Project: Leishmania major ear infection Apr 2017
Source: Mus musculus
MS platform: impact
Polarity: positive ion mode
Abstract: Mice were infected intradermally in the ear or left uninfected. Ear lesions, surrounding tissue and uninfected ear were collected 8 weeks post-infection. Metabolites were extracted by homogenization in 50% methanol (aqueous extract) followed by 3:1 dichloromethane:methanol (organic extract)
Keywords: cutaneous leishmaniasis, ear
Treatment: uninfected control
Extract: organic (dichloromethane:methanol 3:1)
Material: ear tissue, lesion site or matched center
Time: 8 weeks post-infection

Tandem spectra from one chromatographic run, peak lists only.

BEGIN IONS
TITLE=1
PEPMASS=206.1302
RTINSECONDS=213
79.062 120
83.094 92
84.951 161
84.967 999
85.056 110
92.958 147
94.967 92
98.983 216
101.000 134
102.979 258
105.076 106
115.030 106
116.958 134
120.988 106
121.978 101
125.968 78
130.905 124
134.979 78
141.028 106
169.000 157
180.948 161
188.085 101
END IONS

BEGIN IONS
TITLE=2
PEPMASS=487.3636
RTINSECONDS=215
86.103 37
91.061 25
98.992 130
105.077 38
149.001 33
173.097 28
184.077 39
188.029 24
190.966 56
198.000 27
214.976 28
221.113 24
250.048 25
293.891 26
307.942 29
313.281 44
315.667 30
366.865 25
367.191 25
388.213 26
419.174 43
487.364 999
END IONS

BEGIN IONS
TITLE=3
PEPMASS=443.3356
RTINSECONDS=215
82.083 38
86.102 116
97.074 43
118.953 44
125.007 61
154.950 62
166.207 41
172.960 92
184.078 69
190.967 114
194.046 35
194.997 38
198.970 46
199.035 37
216.980 47
264.950 47
298.989 38
311.891 55
317.210 34
356.231 46
407.101 34
443.333 999
END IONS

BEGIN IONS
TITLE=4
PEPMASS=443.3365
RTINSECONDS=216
79.062 58
84.091 47
86.104 55
87.110 43
95.094 44
119.094 62
125.005 63
128.989 48
136.934 72
154.947 105
172.948 50
180.961 41
184.078 90
190.964 51
224.009 54
237.165 38
264.267 39
337.207 46
338.220 36
338.252 34
417.320 46
443.336 999
END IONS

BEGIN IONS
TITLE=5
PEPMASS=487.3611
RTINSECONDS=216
86.104 78
98.991 78
109.105 56
121.075 50
130.083 45
154.950 62
172.959 86
184.081 75
200.033 51
206.022 70
214.125 44
217.073 72
255.900 62
266.101 54
277.936 45
293.161 45
305.160 57
313.277 79
330.945 50
387.276 48
420.322 48
487.363 999
END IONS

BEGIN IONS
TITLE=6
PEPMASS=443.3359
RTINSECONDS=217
86.104 106
98.991 65
107.087 44
118.929 77
152.974 34
154.948 86
172.959 98
180.965 65
184.079 66
187.061 36
190.968 112
198.965 53
216.982 37
217.989 35
226.055 34
290.901 37
324.850 35
335.361 34
412.825 49
426.323 48
435.289 37
443.337 999
END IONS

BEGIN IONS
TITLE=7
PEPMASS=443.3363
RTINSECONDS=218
81.077 75
86.102 97
93.074 49
95.091 51
104.119 52
117.077 55
125.049 71
136.938 97
145.071 48
154.953 103
172.955 192
183.084 48
184.080 92
190.966 111
198.971 66
216.976 58
225.992 49
231.067 58
237.035 51
240.094 48
417.322 74
443.332 999
END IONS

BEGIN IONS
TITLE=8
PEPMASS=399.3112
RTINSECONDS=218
79.062 79
81.083 142
84.048 79
86.106 122
111.014 90
125.006 93
136.935 433
139.007 122
140.934 93
154.946 155
171.070 95
172.954 191
177.013 71
184.082 302
213.969 82
247.003 133
258.049 73
290.134 82
324.029 79
337.190 71
351.924 71
399.310 999
END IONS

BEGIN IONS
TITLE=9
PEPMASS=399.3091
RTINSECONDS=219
85.037 145
86.103 263
91.061 193
94.057 150
98.992 110
116.992 134
125.005 212
129.025 165
129.995 157
139.006 240
143.016 157
154.946 161
157.019 165
158.107 110
161.038 118
172.961 169
175.933 138
184.079 189
247.090 165
275.858 126
370.099 138
399.311 999
END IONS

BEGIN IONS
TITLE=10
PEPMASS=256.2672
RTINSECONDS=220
84.965 145
88.084 189
91.062 71
102.098 167
105.079 124
107.087 84
115.001 59
119.054 65
133.108 62
136.942 96
160.968 90
168.925 77
186.187 74
192.963 80
197.917 59
198.919 96
204.961 90
215.930 80
217.078 68
250.061 68
252.949 90
256.268 999
END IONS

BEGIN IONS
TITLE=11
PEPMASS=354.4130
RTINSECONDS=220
81.038 41
81.076 122
84.967 76
85.112 49
95.094 51
111.987 59
136.940 87
149.149 67
154.951 95
155.004 41
169.005 43
172.961 143
177.009 48
184.076 253
190.968 153
199.096 53
201.044 51
211.940 43
267.179 41
301.040 44
305.382 44
354.410 999
END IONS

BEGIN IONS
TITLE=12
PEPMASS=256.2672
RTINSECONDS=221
74.948 678
82.931 773
86.066 509
86.106 452
88.085 471
89.017 490
94.950 603
102.103 641
110.963 415
111.091 923
135.974 358
148.967 434
155.998 471
158.158 452
165.015 434
169.940 434
186.189 396
186.943 641
192.909 452
216.934 358
229.076 358
234.940 999
END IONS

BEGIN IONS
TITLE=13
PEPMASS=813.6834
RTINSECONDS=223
81.076 13
86.104 187
91.063 11
95.092 15
98.993 16
104.114 40
125.005 146
184.078 999
185.080 47
264.271 14
813.681 12
END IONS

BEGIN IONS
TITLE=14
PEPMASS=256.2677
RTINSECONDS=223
81.041 67
84.966 67
88.082 88
97.109 127
98.997 60
102.098 93
109.115 86
115.973 95
116.977 139
118.896 53
145.151 76
146.965 53
160.979 56
183.087 86
190.000 67
190.967 134
199.077 76
231.022 56
234.944 100
236.946 63
252.953 123
256.267 999
END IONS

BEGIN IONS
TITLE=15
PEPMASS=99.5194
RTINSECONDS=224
79.020 55
84.953 116
89.009 298
97.016 999
98.016 313
END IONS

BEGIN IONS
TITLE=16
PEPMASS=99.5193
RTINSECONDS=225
84.952 141
88.011 254
97.017 999
97.070 68
97.106 150
98.003 141
END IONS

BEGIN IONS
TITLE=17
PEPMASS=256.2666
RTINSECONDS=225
79.062 252
83.094 326
93.079 248
95.950 106
97.070 153
111.090 153
115.972 205
120.987 138
123.039 130
123.088 110
132.967 110
135.971 138
137.969 106
166.204 134
171.971 114
182.114 110
185.107 134
191.973 110
199.940 142
215.935 130
252.952 157
256.266 999
END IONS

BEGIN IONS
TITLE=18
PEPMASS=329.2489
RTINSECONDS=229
79.064 763
81.077 536
91.062 999
93.077 409
95.055 268
105.053 513
105.074 699
119.090 281
121.071 195
121.109 390
123.125 263
128.066 232
129.075 209
131.092 545
136.935 263
143.089 295
145.109 281
146.111 200
147.123 386
215.143 232
263.910 195
327.385 363
END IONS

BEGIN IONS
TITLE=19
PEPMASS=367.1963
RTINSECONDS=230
79.062 173
86.100 150
95.093 136
97.973 313
105.079 163
115.985 262
125.009 119
137.984 119
141.032 173
154.934 133
165.021 119
171.035 129
181.041 119
190.968 187
193.956 119
219.073 116
227.091 163
228.068 105
231.963 146
242.976 105
289.109 136
367.196 999
END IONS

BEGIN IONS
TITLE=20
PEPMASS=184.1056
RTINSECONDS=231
79.062 362
81.076 246
84.967 246
91.062 999
97.973 186
105.007 186
105.050 753
105.075 395
115.065 218
115.985 966
116.979 771
117.071 316
117.983 205
119.091 265
128.990 283
133.995 242
137.036 200
141.023 177
147.007 265
151.048 279
157.107 218
172.912 172
END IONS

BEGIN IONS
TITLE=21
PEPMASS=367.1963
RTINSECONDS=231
97.973 377
105.007 179
105.050 99
110.986 167
115.986 121
125.007 99
133.036 179
136.937 121
141.028 207
151.038 192
159.123 130
166.013 99
169.052 108
172.955 152
173.058 130
174.034 99
181.970 102
183.038 148
191.007 167
209.052 108
337.207 216
367.198 999
END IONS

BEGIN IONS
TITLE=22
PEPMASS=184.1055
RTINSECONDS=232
77.046 177
79.062 458
80.071 250
84.969 144
91.061 795
93.077 180
97.978 180
97.997 140
102.967 120
105.051 324
105.081 167
110.967 134
115.983 140
116.976 999
117.984 177
123.014 144
123.048 144
128.994 154
137.035 127
141.029 207
162.117 127
165.026 114
END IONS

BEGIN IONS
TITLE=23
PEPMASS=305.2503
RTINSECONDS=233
79.061 394
81.078 649
85.034 212
91.060 631
93.076 999
95.093 679
105.051 260
105.079 424
109.109 169
121.109 350
133.108 623
142.085 255
147.123 307
154.944 268
156.001 143
161.072 156
161.095 186
174.902 164
176.159 138
190.973 169
221.159 203
241.284 177
END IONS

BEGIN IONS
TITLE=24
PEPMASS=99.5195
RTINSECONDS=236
75.956 115
76.941 136
88.013 309
88.033 319
89.008 131
97.017 999
98.014 601
END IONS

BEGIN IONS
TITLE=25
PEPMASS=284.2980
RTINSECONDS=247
82.081 67
85.103 93
86.068 87
88.043 113
88.082 75
95.060 96
107.093 163
111.092 99
116.987 87
129.009 99
136.931 67
146.933 75
154.946 70
165.098 75
165.167 73
190.967 157
200.205 67
200.954 81
218.873 64
220.889 75
233.900 64
284.295 999
END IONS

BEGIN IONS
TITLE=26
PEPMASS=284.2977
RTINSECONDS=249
83.093 151
84.089 71
88.082 198
91.060 63
93.075 69
102.099 251
116.981 74
118.925 106
124.097 95
134.984 79
136.936 71
138.021 66
146.923 61
154.947 69
168.152 66
188.037 77
194.965 87
220.885 63
223.208 82
246.924 71
248.823 66
284.298 999
END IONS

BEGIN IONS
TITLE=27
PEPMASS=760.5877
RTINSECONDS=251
86.081 12
86.104 236
95.093 22
98.990 16
104.112 33
125.005 154
143.015 12
184.077 999
185.080 44
341.303 17
424.862 10
END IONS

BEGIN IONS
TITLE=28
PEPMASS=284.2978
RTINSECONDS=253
83.092 110
86.069 113
88.081 237
91.060 145
95.095 131
97.112 135
102.099 400
125.100 78
132.041 131
137.126 96
158.161 166
172.961 78
190.968 89
199.174 110
214.983 81
224.245 89
228.904 110
231.910 96
243.892 71
247.239 78
269.194 74
284.295 999
END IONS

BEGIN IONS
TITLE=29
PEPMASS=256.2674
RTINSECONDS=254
84.967 79
86.102 69
95.057 97
96.084 90
110.101 97
112.982 87
130.939 141
141.087 101
154.888 50
158.930 115
203.940 61
206.947 65
215.877 101
216.932 65
228.918 50
234.988 83
252.916 94
252.954 105
256.268 999
END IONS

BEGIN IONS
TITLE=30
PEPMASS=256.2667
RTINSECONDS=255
81.080 55
83.092 106
84.089 279
88.084 58
92.974 53
97.112 68
121.069 53
134.067 93
149.007 63
186.183 63
186.940 83
194.951 93
204.950 60
228.067 58
232.176 81
234.942 106
241.148 58
247.065 81
247.162 68
250.939 58
252.952 70
256.266 999
END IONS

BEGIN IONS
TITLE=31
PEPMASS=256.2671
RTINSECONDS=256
84.063 67
84.086 192
89.068 77
95.095 85
98.102 74
117.962 61
126.134 61
158.935 56
177.053 90
181.020 56
185.155 125
201.041 74
204.912 77
210.928 74
212.971 59
224.927 72
233.909 59
235.939 61
238.259 102
239.258 128
252.952 59
256.267 999
END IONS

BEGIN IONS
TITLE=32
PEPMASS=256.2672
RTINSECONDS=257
81.077 70
84.089 325
93.074 23
98.100 38
99.104 38
102.981 26
110.103 37
122.110 35
142.021 21
165.981 19
166.958 44
169.097 44
185.934 29
203.147 51
203.899 22
204.941 31
230.885 34
232.067 18
238.247 26
238.263 26
252.952 38
256.266 999
END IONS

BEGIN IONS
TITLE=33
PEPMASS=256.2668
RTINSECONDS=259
83.094 121
84.087 151
85.096 21
97.022 21
97.092 22
97.106 29
98.981 19
114.130 20
123.122 24
126.108 32
135.980 21
169.938 22
174.906 19
179.930 18
196.213 16
197.209 22
204.982 18
210.223 16
210.973 16
238.255 132
252.960 18
256.268 999
END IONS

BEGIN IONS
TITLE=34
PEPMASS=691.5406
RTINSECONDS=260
86.104 342
87.106 17
98.990 11
104.114 55
125.005 292
143.016 12
166.066 10
184.078 999
185.081 60
691.540 16
END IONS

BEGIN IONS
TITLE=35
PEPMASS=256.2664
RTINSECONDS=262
74.947 34
81.077 47
83.094 56
84.077 62
84.088 221
96.086 39
98.103 101
131.095 62
154.947 52
170.191 41
193.810 71
229.068 77
230.891 41
230.949 62
234.941 146
235.901 41
239.245 34
250.920 49
256.267 999
END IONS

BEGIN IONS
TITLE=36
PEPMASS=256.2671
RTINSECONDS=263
79.005 110
83.092 129
84.090 292
93.075 53
94.948 97
98.105 82
152.958 60
167.926 82
174.975 50
175.081 66
176.946 69
216.934 132
234.941 176
238.256 145
238.786 60
252.954 173
256.265 999
END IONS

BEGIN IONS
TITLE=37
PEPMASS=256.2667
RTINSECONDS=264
83.091 55
84.089 243
93.075 101
121.106 104
137.032 65
154.166 101
198.936 75
216.928 81
228.902 52
233.896 68
235.937 94
236.940 58
238.256 136
241.147 81
252.951 55
254.050 71
256.268 999
END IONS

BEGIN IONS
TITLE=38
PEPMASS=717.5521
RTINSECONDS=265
79.062 11
86.103 221
87.108 10
93.077 11
97.071 13
100.026 10
104.113 35
125.005 209
143.017 15
184.048 25
184.078 999
185.081 31
341.306 12
END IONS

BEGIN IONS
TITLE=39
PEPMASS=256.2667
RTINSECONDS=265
84.087 121
85.091 91
86.018 121
97.097 104
130.934 104
157.906 160
161.925 138
174.907 91
187.035 125
190.958 82
200.084 143
203.932 99
212.156 117
212.921 130
213.029 74
213.929 48
216.924 95
231.909 91
234.943 169
238.261 125
252.944 91
256.266 999
END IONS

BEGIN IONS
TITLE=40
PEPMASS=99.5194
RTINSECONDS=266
88.011 221
88.032 126
91.976 195
94.951 100
97.017 999
98.016 213
END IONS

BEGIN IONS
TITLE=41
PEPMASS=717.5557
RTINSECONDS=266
81.075 13
86.104 285
87.086 11
87.106 12
95.091 21
98.991 14
104.115 16
125.005 170
184.077 999
185.082 62
186.082 15
END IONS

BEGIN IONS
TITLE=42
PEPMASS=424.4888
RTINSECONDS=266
79.062 55
86.104 55
91.065 62
95.093 52
119.090 62
136.934 87
137.009 57
154.945 70
163.001 49
176.935 49
177.010 64
180.959 64
183.037 72
207.219 51
209.061 59
216.986 108
258.044 62
271.055 60
289.130 78
289.171 55
422.335 65
424.488 999
END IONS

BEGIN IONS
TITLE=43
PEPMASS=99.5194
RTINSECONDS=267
74.945 195
76.985 82
88.011 586
90.954 87
97.016 999
98.011 439
END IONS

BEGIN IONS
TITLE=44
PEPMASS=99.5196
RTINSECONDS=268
74.943 171
88.011 905
92.954 213
94.949 248
97.017 999
97.033 435
98.014 914
END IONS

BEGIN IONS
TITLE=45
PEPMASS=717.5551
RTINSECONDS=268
86.104 261
98.990 20
104.113 12
107.091 14
125.005 214
184.078 999
185.080 46
655.467 10
717.556 23
END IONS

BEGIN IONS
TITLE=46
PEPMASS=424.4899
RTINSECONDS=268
79.062 85
81.042 62
83.091 58
85.108 114
86.101 118
131.094 56
134.101 62
136.934 178
141.027 54
158.018 58
162.978 78
163.032 68
172.956 169
180.962 109
181.033 78
190.964 109
216.983 56
222.028 62
229.077 62
257.162 62
343.207 66
424.490 999
END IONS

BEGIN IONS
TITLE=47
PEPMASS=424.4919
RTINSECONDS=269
79.061 90
81.080 78
86.104 146
93.062 56
96.086 57
125.003 101
136.934 158
154.940 92
159.122 66
162.956 118
163.022 84
164.013 56
167.034 73
172.955 82
196.942 57
198.971 299
199.044 64
217.038 61
283.958 68
357.186 80
418.302 57
424.493 999
END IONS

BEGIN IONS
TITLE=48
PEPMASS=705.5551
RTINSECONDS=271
86.104 320
87.106 14
98.991 17
104.114 51
125.006 259
143.016 13
184.078 999
185.080 54
END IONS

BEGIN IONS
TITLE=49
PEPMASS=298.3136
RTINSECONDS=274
84.969 105
115.969 57
140.926 66
154.931 48
192.003 81
194.911 51
212.059 57
212.197 39
214.917 75
222.943 57
233.902 72
267.953 51
298.312 999
END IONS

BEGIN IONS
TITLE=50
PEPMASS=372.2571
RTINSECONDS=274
79.061 249
86.103 390
104.112 401
118.928 193
136.935 426
152.042 177
154.948 254
158.036 309
162.952 451
167.048 208
172.963 249
180.960 365
182.969 188
184.074 243
190.965 740
198.970 806
208.977 213
211.960 218
216.982 999
250.259 847
352.360 218
372.259 472
END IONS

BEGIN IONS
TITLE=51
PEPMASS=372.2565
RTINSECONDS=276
81.079 226
82.071 138
86.103 732
93.076 239
95.092 129
104.114 178
118.929 129
136.115 129
136.935 303
154.943 412
158.043 271
172.961 247
180.960 490
184.079 518
190.964 437
198.974 809
212.094 154
216.983 999
237.140 133
250.258 501
352.354 222
368.108 162
END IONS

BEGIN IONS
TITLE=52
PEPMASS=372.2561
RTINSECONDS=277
86.102 197
98.990 162
104.112 261
105.052 241
107.082 226
125.008 246
136.937 517
149.037 261
154.943 212
158.040 157
162.953 679
180.958 344
184.082 364
198.973 999
207.972 167
216.983 645
225.009 192
245.152 640
250.254 335
258.046 212
352.356 285
372.255 689
END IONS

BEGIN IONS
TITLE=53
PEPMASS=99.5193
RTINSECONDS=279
85.956 64
86.949 58
88.013 221
92.955 135
97.016 999
98.012 52
END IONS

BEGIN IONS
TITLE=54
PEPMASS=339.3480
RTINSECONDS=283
79.063 423
81.077 558
83.055 237
83.093 999
84.061 321
84.098 279
85.109 246
91.061 246
93.075 237
95.092 576
97.071 502
97.109 307
100.084 246
111.085 237
114.096 363
121.107 288
125.005 232
135.123 516
140.151 260
303.306 344
321.322 446
339.344 474
END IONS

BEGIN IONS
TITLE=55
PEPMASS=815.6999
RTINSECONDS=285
86.104 200
87.107 21
98.989 14
104.113 34
125.006 147
184.078 999
185.082 77
186.083 14
END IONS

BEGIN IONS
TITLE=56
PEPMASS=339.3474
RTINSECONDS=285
79.062 275
81.078 432
83.092 999
84.097 226
85.109 205
86.068 376
91.063 174
93.077 734
95.090 258
97.073 418
97.108 769
107.092 310
114.096 254
121.108 386
128.112 181
135.125 247
142.124 185
156.145 254
205.198 191
303.299 191
321.312 438
339.345 818
END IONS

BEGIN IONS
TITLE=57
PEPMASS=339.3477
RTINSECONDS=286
79.061 674
81.076 359
83.092 999
86.067 213
86.101 200
88.084 176
93.077 362
95.091 356
97.072 407
97.108 525
98.991 169
107.089 176
114.095 234
121.107 217
123.125 244
125.103 190
135.122 295
137.136 220
163.152 213
205.197 207
303.304 210
321.321 271
END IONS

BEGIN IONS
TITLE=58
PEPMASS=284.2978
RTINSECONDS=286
83.094 38
84.087 179
85.090 13
85.108 29
92.956 25
95.056 15
97.104 16
98.102 65
129.972 18
133.978 16
149.134 9
204.887 15
205.914 9
215.221 20
217.850 17
226.993 17
228.900 13
242.249 14
250.257 24
265.280 8
266.290 40
284.298 999
END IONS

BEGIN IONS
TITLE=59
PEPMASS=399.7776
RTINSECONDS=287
81.077 190
86.102 999
88.049 154
93.074 161
102.098 234
104.114 424
118.927 263
121.104 172
125.004 190
136.936 282
150.040 223
154.917 201
162.949 230
172.958 311
180.967 201
184.079 443
190.974 527
198.974 267
216.983 487
258.043 370
264.272 597
379.762 216
END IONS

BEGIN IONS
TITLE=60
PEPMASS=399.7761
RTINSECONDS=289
82.072 279
83.094 222
86.103 791
87.106 315
93.077 258
104.114 297
118.926 222
125.006 311
136.939 311
154.948 677
158.042 229
162.952 358
172.961 369
180.964 992
184.079 569
190.967 580
198.972 695
216.981 999
240.040 229
252.153 222
258.042 405
264.272 752
END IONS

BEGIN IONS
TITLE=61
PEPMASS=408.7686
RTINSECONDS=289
86.105 788
93.078 231
98.991 467
104.114 337
120.985 154
125.005 577
126.005 166
128.985 231
135.002 150
140.987 386
154.946 366
157.007 187
157.024 211
158.042 150
163.018 231
167.005 166
184.078 999
190.969 292
198.941 179
198.977 276
264.267 158
343.189 158
END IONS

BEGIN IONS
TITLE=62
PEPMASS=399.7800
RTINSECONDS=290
77.045 131
81.076 153
82.072 162
86.103 545
107.092 156
118.926 170
125.007 176
136.937 463
154.944 255
156.956 122
162.956 193
169.019 119
172.958 272
180.962 491
184.078 372
190.966 695
198.972 460
216.983 999
264.271 554
265.274 170
379.268 193
379.771 131
END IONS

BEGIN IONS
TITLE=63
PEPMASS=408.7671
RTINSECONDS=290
79.064 217
82.070 138
86.105 825
95.093 157
98.991 98
125.003 744
135.931 98
136.126 114
140.989 100
143.008 100
149.025 109
154.946 179
163.013 122
180.959 133
184.078 999
194.023 144
216.989 176
256.035 195
264.271 451
270.129 155
388.257 152
397.205 133
END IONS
